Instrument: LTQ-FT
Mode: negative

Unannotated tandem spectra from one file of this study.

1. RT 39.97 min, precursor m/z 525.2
strong (>30%): 481.3

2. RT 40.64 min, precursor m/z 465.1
strong (>30%): 285.1 303.1
medium (5-30%): 177.0
weak (<5%): 447.1

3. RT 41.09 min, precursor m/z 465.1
strong (>30%): 285.1 303.1
medium (5-30%): 177.0

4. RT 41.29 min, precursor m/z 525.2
strong (>30%): 481.3

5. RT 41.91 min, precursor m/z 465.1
strong (>30%): 285.2 303.1 437.2 447.1
medium (5-30%): 217.1 259.1 275.2 421.2
weak (<5%): 177.0 379.2

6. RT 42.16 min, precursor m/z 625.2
strong (>30%): 299.1
medium (5-30%): 284.0
weak (<5%): 301.0 317.1

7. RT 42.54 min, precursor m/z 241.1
strong (>30%): 197.1
weak (<5%): 179.1

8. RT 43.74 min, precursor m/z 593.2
strong (>30%): 284.1 285.0
medium (5-30%): 255.0 257.1 283.2 327.2
weak (<5%): 357.1 447.1

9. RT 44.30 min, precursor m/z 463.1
strong (>30%): 301.0
medium (5-30%): 300.0

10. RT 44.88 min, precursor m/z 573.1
strong (>30%): 447.2 529.2
medium (5-30%): 283.1 323.1 511.2 555.2
weak (<5%): 285.1 487.3

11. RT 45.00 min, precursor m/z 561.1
strong (>30%): 391.2 409.1
medium (5-30%): 273.1 287.1 299.2 425.2 435.2
weak (<5%): 255.1 463.2

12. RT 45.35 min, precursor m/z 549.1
strong (>30%): 505.1
weak (<5%): 386.2 387.2

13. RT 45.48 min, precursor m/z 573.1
strong (>30%): 447.1 529.1
medium (5-30%): 283.0 323.1 511.2 555.1
weak (<5%): 285.2 327.1 420.2 471.1 487.1

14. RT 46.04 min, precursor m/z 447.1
strong (>30%): 284.0 285.1
medium (5-30%): 255.0 327.1

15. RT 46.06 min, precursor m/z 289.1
strong (>30%): 245.1

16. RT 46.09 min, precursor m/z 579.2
strong (>30%): 245.1 288.9
medium (5-30%): 203.1

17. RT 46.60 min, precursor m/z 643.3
strong (>30%): 327.3 463.2
medium (5-30%): 241.1 481.4 597.1
weak (<5%): 315.1

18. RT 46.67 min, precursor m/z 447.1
strong (>30%): 284.0 285.1
medium (5-30%): 255.0 327.1
weak (<5%): 151.0 256.1 269.1 283.0 299.1 429.2

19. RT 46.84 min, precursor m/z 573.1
strong (>30%): 447.1 529.2
medium (5-30%): 283.0 323.1 421.2 471.2 511.2 555.2
weak (<5%): 255.0 285.1 349.3 463.1 472.1 487.3

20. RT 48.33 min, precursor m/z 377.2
strong (>30%): 277.1 333.2
medium (5-30%): 203.1 219.2 245.3 259.1 275.2 287.2 289.2 305.2 315.3 331.4 359.2
weak (<5%): 249.2 271.3 303.2 321.2

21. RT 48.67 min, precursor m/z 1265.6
strong (>30%): 1247.5
medium (5-30%): 895.4 903.5 1041.4 1057.5 1103.5 1119.6 1203.5 1229.4
weak (<5%): 733.4 1248.6

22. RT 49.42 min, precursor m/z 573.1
strong (>30%): 447.1 529.1
medium (5-30%): 283.1 323.2 421.2 471.2 472.1 487.3 511.1 555.2
weak (<5%): 255.0 285.2 327.2 349.2 409.1 420.5 463.2 485.2 531.1

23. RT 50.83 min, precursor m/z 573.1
strong (>30%): 447.1 529.1 555.1
medium (5-30%): 283.0 511.2
weak (<5%): 285.2 323.2 463.1 487.2

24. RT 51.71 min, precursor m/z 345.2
strong (>30%): 171.1 201.1 257.2 291.3 309.3 327.2
medium (5-30%): 221.2 239.2 251.1 269.3
weak (<5%): 273.3

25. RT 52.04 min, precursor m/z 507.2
strong (>30%): 461.2

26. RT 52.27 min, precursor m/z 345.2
strong (>30%): 201.1 257.2 291.2 309.3 327.2
medium (5-30%): 171.1 221.2 239.3 251.2
weak (<5%): 269.2 281.1

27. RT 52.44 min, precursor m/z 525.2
strong (>30%): 363.2
medium (5-30%): 345.2 405.3

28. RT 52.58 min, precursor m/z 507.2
strong (>30%): 461.1
medium (5-30%): 163.0
weak (<5%): 264.8 325.0

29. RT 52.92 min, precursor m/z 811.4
strong (>30%): 443.4 487.3
medium (5-30%): 415.4

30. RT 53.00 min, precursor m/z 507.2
strong (>30%): 461.1
weak (<5%): 163.1 325.1
